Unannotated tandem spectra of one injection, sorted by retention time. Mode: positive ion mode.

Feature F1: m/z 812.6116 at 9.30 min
115.0808   36 | 115.1124   118 | 117.0911   154 | 118.0935   36 | 145.1191   40 | 173.1535   239 | 174.1556   39 | 175.1325   76 | 231.1935   181 | 233.1765   78 | 234.1723   54 | 270.2172   39 | 289.2348   49 | 311.2653   39 | 423.8340   36 | 430.2872   36 | 502.3929   38 | 747.8787   39 | 795.5359   51 | 801.0979   43 | 802.1189   61 | 808.6046   54 | 809.6124   861 | 810.1151   1000 | 810.2258   63 | 810.5374   54 | 810.6187   421 | 810.8774   39

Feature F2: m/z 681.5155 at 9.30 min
115.1106   51 | 173.1548   87 | 199.1766   49 | 214.1505   49 | 297.2798   97 | 312.7565   68 | 337.1065   129 | 338.1077   76 | 343.0889   53 | 354.2816   57 | 365.1350   541 | 366.1389   190 | 367.1381   66 | 379.8090   53 | 640.4267   55 | 656.0073   68 | 663.4520   59 | 670.0096   106 | 670.5127   57 | 677.4453   82 | 677.9546   307 | 678.4586   150 | 678.5272   1000 | 678.6999   66 | 678.9599   114 | 679.0268   917 | 679.5278   372 | 679.7913   63

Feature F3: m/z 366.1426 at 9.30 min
197.9747   116 | 243.0994   110 | 366.1407   1000

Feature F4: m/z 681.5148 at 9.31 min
101.0977   46 | 117.0925   112 | 173.1559   91 | 174.1546   75 | 232.1836   44 | 244.1611   48 | 255.2282   85 | 335.8724   44 | 337.1041   135 | 338.1074   78 | 340.9305   46 | 365.1350   352 | 366.1341   125 | 551.3175   50 | 655.9888   71 | 669.4207   69 | 670.0047   62 | 670.5095   48 | 671.0198   50 | 677.4658   98 | 677.9541   222 | 678.4623   238 | 678.5250   1000 | 678.9519   103 | 679.0261   836 | 679.4594   87 | 679.5294   582 | 679.6419   60

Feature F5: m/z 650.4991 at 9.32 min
115.1111   613 | 116.1120   256 | 117.0932   706 | 173.1250   209 | 173.1559   1000 | 174.1583   217 | 175.1334   527 | 231.1969   674 | 232.1959   287 | 233.1769   822 | 261.7067   225 | 289.2349   380 | 291.2140   217 | 299.7311   178 | 303.1703   194 | 337.1048   861 | 338.1038   302 | 349.2656   248 | 367.2979   186 | 387.2923   209 | 465.3405   209 | 526.3337   225 | 533.3906   186 | 641.7755   186 | 643.9733   240 | 647.4186   248 | 648.4829   279 | 650.4900   512

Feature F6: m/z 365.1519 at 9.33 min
141.1658   1000 | 252.8755   750

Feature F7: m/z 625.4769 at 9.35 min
101.0598   568 | 115.1113   412 | 117.0373   431 | 117.0917   451 | 123.9423   490 | 158.0127   392 | 173.1531   1000 | 201.1653   392 | 205.1086   392 | 206.0732   412 | 214.1593   510 | 226.9558   392 | 231.2003   412 | 233.9047   392 | 236.1663   588 | 241.1973   490 | 255.2379   451 | 283.1441   451 | 290.0776   392 | 300.2904   471 | 305.2372   451 | 337.1090   784 | 356.8684   392 | 372.3142   412 | 482.4353   392 | 580.6787   392 | 622.4770   392 | 623.4669   471

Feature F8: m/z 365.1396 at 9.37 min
107.9281   15 | 133.0860   19 | 141.1116   14 | 178.9174   16 | 179.0915   16 | 214.9689   15 | 215.9729   18 | 219.1958   14 | 221.1487   14 | 231.0734   16 | 242.7437   14 | 243.0969   20 | 250.9050   14 | 320.2776   15 | 365.1364   1000

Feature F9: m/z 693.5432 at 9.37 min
97.0668   595 | 115.1115   810 | 173.1544   621 | 174.1626   595 | 175.1310   540 | 185.1456   567 | 231.1936   729 | 255.2419   567 | 269.7215   1000 | 291.2199   648 | 355.0867   676 | 360.8591   540 | 424.8335   621 | 445.8635   648 | 661.4724   595 | 677.4928   621 | 685.0178   676 | 691.4594   756 | 691.5255   973

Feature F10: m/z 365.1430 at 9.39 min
129.9849   528 | 149.0235   472 | 158.9587   556 | 173.9894   583 | 175.0294   528 | 189.9893   583 | 199.2103   583 | 243.1036   1000 | 245.1096   528 | 282.9567   528 | 319.2820   528

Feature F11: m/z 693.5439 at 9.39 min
110.1055   274 | 115.1126   790 | 116.1145   232 | 117.0900   421 | 173.1551   368 | 174.1599   232 | 201.1624   221 | 231.1944   368 | 286.1932   232 | 299.2439   242 | 311.2933   347 | 325.1992   211 | 327.7641   242 | 354.8318   211 | 369.7948   368 | 685.0176   1000 | 685.5212   316 | 687.0245   221 | 687.4827   242 | 690.5152   242 | 691.0036   242 | 691.5179   453 | 691.8802   473

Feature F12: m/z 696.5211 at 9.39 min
101.0617   47 | 115.1110   76 | 173.1552   104 | 178.1230   57 | 185.1346   61 | 217.0786   47 | 231.1914   73 | 233.1758   78 | 269.7213   96 | 313.1931   47 | 322.6836   47 | 330.2343   51 | 358.8616   47 | 386.3149   49 | 529.8245   49 | 551.7333   47 | 636.1221   47 | 681.4963   45 | 685.0164   177 | 687.8377   47 | 692.4129   49 | 692.8262   55 | 692.8868   102 | 693.3130   45 | 693.5306   845 | 693.8690   114 | 694.0322   1000 | 694.5352   453

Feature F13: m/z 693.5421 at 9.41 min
115.1126   69 | 117.0897   34 | 159.1393   29 | 173.1538   75 | 175.1315   70 | 231.1933   33 | 233.1776   31 | 234.1784   21 | 289.2347   21 | 298.7386   38 | 427.3053   19 | 685.0165   72 | 685.5212   44 | 686.0234   37 | 687.4979   20 | 688.0042   29 | 690.4871   29 | 691.0172   17 | 691.7438   36 | 691.8740   33 | 693.5322   1000

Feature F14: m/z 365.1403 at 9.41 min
107.9714   26 | 130.9911   23 | 243.1031   17 | 363.2742   20 | 365.1360   1000

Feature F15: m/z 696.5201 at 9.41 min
115.1113   38 | 117.0926   118 | 118.0936   25 | 173.1544   164 | 174.1584   39 | 175.1345   34 | 231.1969   48 | 232.1979   36 | 233.1762   113 | 289.2421   43 | 308.2457   44 | 370.2800   29 | 405.3195   33 | 685.0167   145 | 685.5167   109 | 686.0281   50 | 688.0015   38 | 689.0294   29 | 693.0196   33 | 693.5313   1000 | 693.8682   38 | 694.0339   933 | 694.1609   38 | 694.5333   460 | 694.8183   31 | 696.5104   574

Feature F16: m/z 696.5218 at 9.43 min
115.1120   69 | 117.0908   61 | 173.1530   102 | 174.1573   24 | 175.1327   27 | 214.1558   23 | 231.1953   58 | 233.1735   28 | 269.7197   24 | 685.0204   46 | 685.5222   106 | 686.0226   34 | 687.9914   20 | 693.5312   831 | 693.8629   21 | 694.0330   1000 | 694.5345   366 | 696.5121   615

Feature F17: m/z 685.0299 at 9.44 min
115.1123   333 | 117.0919   615 | 159.1327   237 | 173.1547   1000 | 174.1588   192 | 175.1320   602 | 231.1952   744 | 233.1730   468 | 241.2108   346 | 243.1754   359 | 269.7216   436 | 270.2216   237 | 270.7163   224 | 284.8663   167 | 289.2344   314 | 291.2200   301 | 298.7415   660 | 299.2397   301 | 301.2169   224 | 327.7635   385 | 331.2484   180 | 347.2806   269 | 356.7794   327 | 405.3167   180 | 414.8288   186 | 543.3829   263 | 682.1870   327 | 683.4924   224

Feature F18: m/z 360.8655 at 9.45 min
105.0330   294 | 106.0375   92 | 107.9655   246 | 131.0844   88 | 149.0638   81 | 163.0756   1000 | 164.0771   180 | 192.9440   74 | 301.0730   96

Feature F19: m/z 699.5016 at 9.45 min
115.1121   25 | 117.0905   22 | 173.1532   65 | 231.1938   29 | 272.2003   28 | 371.2371   23 | 487.3180   24 | 687.4880   27 | 688.0007   25 | 689.0135   20 | 696.0094   703 | 696.5098   1000 | 697.0129   619 | 697.5137   195

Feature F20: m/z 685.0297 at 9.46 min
115.1120   210 | 117.0897   154 | 159.1375   79 | 173.1537   1000 | 175.1318   166 | 214.1544   81 | 231.1956   444 | 232.1867   93 | 233.1713   289 | 241.2000   198 | 243.1745   97 | 269.7184   293 | 270.2220   143 | 289.2374   131 | 291.2170   87 | 298.7421   162 | 299.2423   139 | 301.7217   87 | 327.7634   313 | 328.2623   109 | 347.2820   166 | 356.7831   137 | 357.2794   121 | 442.3358   107 | 443.8427   91 | 463.3604   83 | 681.5370   107 | 683.2001   81

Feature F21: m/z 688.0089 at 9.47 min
101.0978   75 | 115.1136   204 | 117.0907   496 | 173.1534   870 | 174.1534   107 | 175.1347   111 | 231.1966   324 | 233.1718   245 | 243.1742   89 | 269.7209   261 | 270.7150   93 | 272.1978   117 | 289.2340   117 | 298.7405   73 | 301.2145   150 | 327.7685   126 | 328.2613   123 | 330.2370   132 | 331.2360   91 | 347.2840   93 | 348.2751   79 | 356.7834   79 | 386.3018   83 | 405.3190   91 | 685.0177   1000 | 685.5187   387 | 686.0195   405 | 687.9990   213

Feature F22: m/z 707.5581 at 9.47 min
96.9219   78 | 115.1105   229 | 117.0922   93 | 233.1734   101 | 273.2003   81 | 310.8412   85 | 323.2877   89 | 338.2161   85 | 365.1355   1000 | 366.1374   527 | 367.1402   124 | 381.1200   89 | 409.2597   85 | 465.3793   85 | 539.9034   89 | 659.0097   97 | 699.0523   97 | 700.0304   81 | 704.0031   481 | 704.4957   554 | 704.9946   484 | 705.4984   302 | 707.5491   934

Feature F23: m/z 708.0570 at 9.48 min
99.1087   63 | 115.1112   100 | 117.0889   58 | 173.1525   131 | 174.1548   63 | 216.9206   58 | 217.1842   58 | 243.0970   73 | 298.1617   71 | 365.1346   596 | 366.1388   85 | 367.1362   73 | 370.7891   90 | 371.3023   56 | 415.1731   56 | 699.0208   105 | 699.0681   61 | 703.5170   58 | 703.9858   92 | 704.0655   63 | 704.5019   321 | 704.9942   253 | 705.4996   224 | 705.6754   66 | 705.8513   88 | 706.4745   564 | 706.5471   75 | 708.0466   1000

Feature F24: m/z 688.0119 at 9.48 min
115.0763   96 | 115.1127   554 | 117.0913   130 | 118.0931   128 | 159.1376   109 | 173.1546   691 | 174.1568   271 | 175.1301   179 | 214.1523   117 | 231.1943   360 | 232.1984   98 | 233.1761   237 | 243.1767   109 | 269.7231   220 | 270.2202   98 | 272.1997   111 | 289.2366   232 | 298.7422   341 | 299.2422   149 | 301.2217   156 | 327.7653   380 | 347.2769   188 | 356.7763   177 | 359.2561   98 | 685.0200   1000 | 685.1422   107 | 685.5216   985 | 686.0205   516

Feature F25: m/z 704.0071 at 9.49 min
98.1038   72 | 115.1110   139 | 173.1556   183 | 203.1611   62 | 214.9719   57 | 280.1979   62 | 309.2099   62 | 333.2110   59 | 365.1364   353 | 366.1345   124 | 468.7135   57 | 581.2443   64 | 695.4874   101 | 696.4685   57 | 699.4781   62 | 699.5215   57 | 699.9935   317 | 700.4959   234 | 700.9792   70 | 703.9992   1000

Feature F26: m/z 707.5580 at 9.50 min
101.0958   96 | 117.0897   143 | 157.1219   96 | 173.1531   227 | 231.1922   239 | 233.1736   96 | 272.2056   108 | 336.7662   104 | 365.1350   988 | 366.1385   251 | 367.1407   136 | 379.6505   124 | 425.3912   104 | 579.3337   96 | 672.9086   104 | 677.4754   92 | 698.8896   104 | 702.9953   100 | 703.9936   542 | 704.0922   104 | 704.5052   1000 | 704.9979   773 | 705.4891   371 | 705.8500   96 | 706.0064   108

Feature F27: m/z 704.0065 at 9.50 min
115.1103   239 | 284.8128   120 | 337.9055   130 | 365.1369   1000 | 365.9736   120 | 366.1396   163 | 385.2337   130 | 445.2638   174 | 564.4808   130 | 693.2562   141 | 695.4625   120 | 698.9843   136 | 699.5425   130 | 699.9909   853 | 700.4919   609 | 700.5422   158 | 700.9252   130 | 701.0001   446 | 701.1252   136 | 701.4976   196 | 701.5373   179 | 702.1466   125 | 702.1975   185 | 702.4862   158

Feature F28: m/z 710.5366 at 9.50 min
115.1139   117 | 173.1532   69 | 233.1757   145 | 233.1969   75 | 269.7118   69 | 282.8166   63 | 283.2648   69 | 284.2360   75 | 285.8303   72 | 305.2548   63 | 337.1056   72 | 365.1363   476 | 366.1350   247 | 370.7996   87 | 422.3541   75 | 471.8610   66 | 481.3620   69 | 546.7809   81 | 686.0338   90 | 699.0403   120 | 706.4775   175 | 706.9808   199 | 707.4707   133 | 707.5435   1000 | 707.9763   154 | 708.0469   750 | 708.5489   455 | 708.6417   81

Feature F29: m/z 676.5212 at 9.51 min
115.1123   135 | 158.1328   77 | 173.1540   370 | 174.1567   77 | 175.1361   110 | 176.1334   88 | 231.1939   135 | 232.1925   81 | 233.1741   256 | 282.8868   92 | 289.2399   172 | 298.7491   92 | 321.2570   103 | 328.2649   81 | 337.1044   289 | 363.2668   81 | 365.1364   1000 | 366.1373   103 | 406.3130   81 | 592.0261   84 | 639.4717   88 | 655.7068   84 | 667.4745   92 | 672.6559   95 | 673.5415   157 | 673.9898   110 | 674.4787   95 | 676.5118   114

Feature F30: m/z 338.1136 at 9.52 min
184.8829   94 | 338.1086   1000

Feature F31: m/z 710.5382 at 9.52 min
115.1111   96 | 116.1143   63 | 117.0887   52 | 133.0997   56 | 173.1560   68 | 232.1657   63 | 241.1974   54 | 249.0600   59 | 330.2418   61 | 365.1342   183 | 366.1387   124 | 378.8799   54 | 485.3496   52 | 677.9152   61 | 685.5123   82 | 694.4359   68 | 698.5426   54 | 700.0377   94 | 701.5410   59 | 706.4699   56 | 706.9688   223 | 707.4778   230 | 707.5451   953 | 707.9930   185 | 708.0467   1000 | 708.3441   61 | 708.4938   68 | 708.5515   232

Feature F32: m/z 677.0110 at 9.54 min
107.9673   91 | 115.1110   151 | 117.0909   178 | 173.1553   329 | 174.1417   128 | 183.9411   96 | 231.1953   493 | 232.1960   169 | 233.1753   201 | 247.1872   96 | 269.7263   100 | 291.2187   96 | 307.2511   100 | 320.2350   105 | 328.2649   110 | 337.1039   516 | 338.1053   178 | 339.1015   110 | 347.2768   100 | 348.2752   100 | 357.7668   96 | 365.1346   1000 | 366.1372   279 | 407.3127   100 | 505.3297   100 | 525.5729   114 | 675.3088   142 | 677.0096   142

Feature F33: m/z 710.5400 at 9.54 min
107.9683   59 | 115.0743   79 | 115.1131   101 | 129.9918   70 | 133.0837   59 | 173.1538   202 | 175.1297   56 | 202.0716   56 | 251.1855   59 | 296.2937   62 | 310.8728   59 | 321.2498   59 | 342.2537   65 | 365.1363   452 | 366.1367   222 | 367.1420   96 | 376.8240   62 | 685.0291   73 | 686.0770   59 | 696.5473   59 | 706.4658   101 | 706.9759   239 | 707.4740   157 | 707.5477   646 | 707.9822   129 | 708.0488   1000 | 708.5504   259 | 708.7127   65

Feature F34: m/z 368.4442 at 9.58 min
107.9653   142 | 141.1117   135 | 203.0251   163 | 271.1798   149 | 325.2066   156 | 366.1382   1000

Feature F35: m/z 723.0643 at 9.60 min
115.1124   163 | 117.0933   142 | 118.0914   216 | 123.9405   110 | 171.1064   110 | 173.1521   326 | 233.1786   126 | 272.1989   110 | 289.2392   121 | 298.7388   126 | 326.3046   116 | 365.1357   179 | 366.1371   110 | 381.1356   110 | 407.3018   116 | 447.7127   110 | 465.3460   137 | 552.8270   110 | 579.3718   110 | 649.4091   121 | 714.0369   195 | 714.5557   205 | 715.5457   142 | 719.4822   121 | 720.2122   110 | 721.3173   200 | 721.5386   163 | 723.0542   1000

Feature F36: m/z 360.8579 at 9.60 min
105.0338   275 | 107.9679   221 | 151.1000   56 | 163.0746   1000 | 164.0766   275 | 190.8963   46 | 192.9460   84 | 208.9084   51 | 276.9031   51 | 283.0606   48 | 327.2714   59 | 343.1562   148 | 344.1542   125 | 347.2778   48 | 359.2248   46

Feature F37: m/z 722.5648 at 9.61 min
102.1017   220 | 107.9665   320 | 108.0809   270 | 115.1108   570 | 117.0899   1000 | 119.0856   440 | 145.1286   250 | 173.1531   640 | 226.9575   220 | 233.0328   280 | 255.1458   240 | 289.2374   260 | 446.3378   230 | 527.3288   240 | 554.7682   240 | 592.8917   230 | 714.0292   320 | 714.5596   300 | 716.1602   230 | 716.5554   290 | 717.0151   240 | 718.6131   280 | 719.8681   220 | 720.5314   320

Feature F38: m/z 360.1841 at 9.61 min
105.0330   310 | 106.0403   60 | 107.9680   165 | 163.0758   1000 | 164.0790   315 | 190.9002   74 | 191.9053   68 | 192.9452   54 | 210.1111   54 | 272.9898   71 | 283.0571   60 | 323.1908   43 | 358.2289   40

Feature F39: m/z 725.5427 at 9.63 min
115.0766   28 | 115.1094   68 | 117.0920   62 | 119.0846   75 | 173.1545   141 | 231.1945   41 | 233.1730   45 | 249.2074   28 | 270.7019   30 | 289.2283   52 | 290.2442   34 | 337.1045   52 | 356.7821   41 | 365.1334   34 | 379.9138   28 | 622.3183   28 | 714.0396   37 | 715.0545   57 | 717.0149   45 | 717.5258   30 | 722.5507   1000 | 722.8458   29 | 723.0530   775 | 723.5536   327 | 723.7462   31 | 725.5341   447

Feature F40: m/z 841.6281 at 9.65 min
107.9714   68 | 115.1136   136 | 153.0564   68 | 173.1547   265 | 175.1330   116 | 214.1586   68 | 215.1672   85 | 220.1535   75 | 231.1970   95 | 232.9479   82 | 298.7490   82 | 337.1090   68 | 365.1432   75 | 369.2685   82 | 422.3462   75 | 427.2940   68 | 440.8985   75 | 518.1788   75 | 540.4393   75 | 578.4675   68 | 670.5276   71 | 831.6979   75 | 838.3106   163 | 838.6326   871 | 839.1350   1000 | 839.4966   116 | 839.6428   384 | 841.6162   721

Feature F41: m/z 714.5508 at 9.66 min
115.1095   299 | 137.0856   212 | 173.1548   825 | 175.1333   277 | 214.1607   190 | 231.1976   1000 | 233.1751   504 | 234.0962   175 | 261.2088   197 | 269.7160   255 | 289.2415   226 | 291.2153   226 | 298.7376   431 | 299.2424   518 | 307.7536   175 | 309.2272   175 | 323.2932   255 | 327.7568   263 | 356.7794   452 | 369.2604   175 | 377.2065   255 | 418.7941   219 | 504.3643   204 | 546.7663   204 | 656.5092   248 | 711.5676   467 | 712.2230   204 | 712.8795   204

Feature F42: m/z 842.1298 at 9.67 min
115.1116   296 | 117.0908   157 | 173.1542   431 | 174.1559   80 | 175.1337   131 | 183.1355   88 | 185.1590   77 | 269.7278   80 | 269.8585   77 | 283.2611   91 | 369.2667   95 | 372.2455   80 | 407.2990   113 | 414.8933   84 | 522.0506   80 | 555.7379   88 | 715.0060   80 | 830.8318   80 | 838.4941   84 | 838.6357   858 | 838.7567   128 | 839.1371   1000 | 839.2887   139 | 839.4141   80 | 839.4704   80 | 839.6356   959 | 839.7553   91 | 840.1507   420

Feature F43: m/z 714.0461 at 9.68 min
115.1116   188 | 117.0930   83 | 159.1356   76 | 173.1535   235 | 175.1320   143 | 231.1944   206 | 233.1737   221 | 269.7186   188 | 272.1942   72 | 289.2363   112 | 291.2110   85 | 298.7409   181 | 299.2449   85 | 301.2164   69 | 301.7166   85 | 308.2509   85 | 327.7608   177 | 330.2419   81 | 337.2769   69 | 359.2552   69 | 365.1375   101 | 424.3291   94 | 597.4706   76 | 711.0304   78 | 711.4861   76 | 711.8870   145 | 712.4750   72 | 714.0372   1000

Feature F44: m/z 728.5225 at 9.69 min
115.1114   63 | 173.1516   56 | 214.1565   46 | 243.1808   40 | 272.1971   21 | 311.2188   22 | 371.2411   33 | 716.5080   44 | 717.0158   24 | 724.5572   44 | 725.0297   710 | 725.4080   21 | 725.5320   1000 | 726.0344   559 | 726.5322   195

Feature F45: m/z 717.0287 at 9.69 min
101.0996   106 | 115.1121   140 | 117.0919   434 | 173.1541   800 | 175.1330   102 | 200.8665   157 | 214.1512   170 | 231.1966   489 | 232.1970   123 | 233.1771   234 | 243.1715   302 | 251.1822   149 | 270.2228   157 | 272.2012   145 | 283.2644   115 | 289.2379   230 | 291.2174   170 | 298.7407   187 | 299.2447   183 | 301.2097   102 | 349.2550   153 | 356.7739   123 | 365.2938   153 | 444.3551   106 | 707.0279   102 | 714.0386   809 | 714.5385   1000 | 715.0428   809

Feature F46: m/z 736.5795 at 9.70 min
101.0958   210 | 115.1111   194 | 117.0954   169 | 173.1501   460 | 175.1348   202 | 179.0371   210 | 269.2451   282 | 295.1006   169 | 300.0461   161 | 347.1853   185 | 348.2604   161 | 439.7057   161 | 499.2877   169 | 563.6120   177 | 572.7821   161 | 701.7255   161 | 706.8856   202 | 724.5117   169 | 725.7002   202 | 728.3430   210 | 728.4986   169 | 729.4971   202 | 733.0101   686 | 733.5232   1000 | 733.9069   161 | 734.0153   572 | 734.5212   532 | 734.9360   194

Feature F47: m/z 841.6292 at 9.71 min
115.1115   77 | 117.0915   96 | 119.0939   46 | 173.1521   184 | 174.1581   105 | 175.1351   50 | 231.1965   219 | 290.2437   39 | 309.1541   44 | 356.7785   52 | 371.2419   46 | 429.2744   90 | 543.3785   70 | 728.0040   66 | 728.5075   81 | 735.5344   42 | 763.8948   41 | 793.5627   42 | 830.5887   57 | 833.0956   53 | 837.9310   39 | 838.6312   788 | 839.1366   1000 | 839.2424   70 | 839.3876   53 | 839.4568   39 | 839.6366   506 | 841.6194   527

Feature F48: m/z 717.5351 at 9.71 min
115.0776   134 | 115.1114   397 | 117.0921   434 | 173.1539   968 | 174.1550   94 | 215.1615   107 | 231.1954   316 | 233.1743   198 | 234.1771   94 | 241.2011   147 | 243.1787   145 | 269.7216   236 | 270.7083   131 | 289.2395   223 | 298.7358   110 | 301.2174   115 | 309.2286   123 | 327.7616   139 | 330.2434   182 | 347.2733   113 | 348.2814   102 | 386.8064   110 | 503.3474   105 | 714.0360   737 | 714.1694   110 | 714.5385   1000 | 715.0424   440 | 715.5410   139

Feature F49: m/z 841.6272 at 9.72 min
108.0873   55 | 113.0605   50 | 115.0713   60 | 115.1128   220 | 117.0927   162 | 173.1545   291 | 185.1376   50 | 231.1964   117 | 233.1748   124 | 269.7152   69 | 313.2085   55 | 347.2670   50 | 371.2350   80 | 405.3120   57 | 485.3486   53 | 651.9504   60 | 674.6068   53 | 677.4939   92 | 727.5085   92 | 737.5474   66 | 794.0240   50 | 795.5259   53 | 830.6182   69 | 837.5286   89 | 838.5468   87 | 838.6339   835 | 839.1384   1000 | 839.6389   629

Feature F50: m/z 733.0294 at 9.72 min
107.9695   207 | 117.0927   269 | 123.1240   152 | 134.0926   179 | 215.1645   172 | 219.1754   152 | 234.1909   145 | 297.2838   200 | 315.2879   152 | 338.2420   152 | 359.2502   159 | 367.7446   179 | 561.8767   152 | 644.4439   152 | 725.0065   241 | 728.0724   165 | 729.0165   717 | 729.5190   565 | 730.0089   262 | 730.5221   193 | 730.5695   193 | 731.3297   159 | 733.0198   1000

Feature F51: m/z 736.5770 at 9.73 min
102.1019   76 | 115.1139   134 | 117.0896   79 | 118.0894   82 | 173.1557   186 | 231.1945   144 | 233.1933   93 | 252.8711   79 | 336.7664   76 | 371.1647   76 | 405.3080   82 | 408.2753   89 | 446.2923   76 | 525.8423   79 | 534.4298   89 | 603.6395   100 | 619.5596   76 | 727.8606   93 | 731.8728   86 | 732.1418   107 | 733.0151   467 | 733.5226   278 | 733.5950   144 | 734.0159   423 | 734.5386   107 | 734.6067   113 | 734.8961   107 | 736.5660   1000

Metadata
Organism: Homo sapiens
Acquired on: maXis
Material: skin swab
Project: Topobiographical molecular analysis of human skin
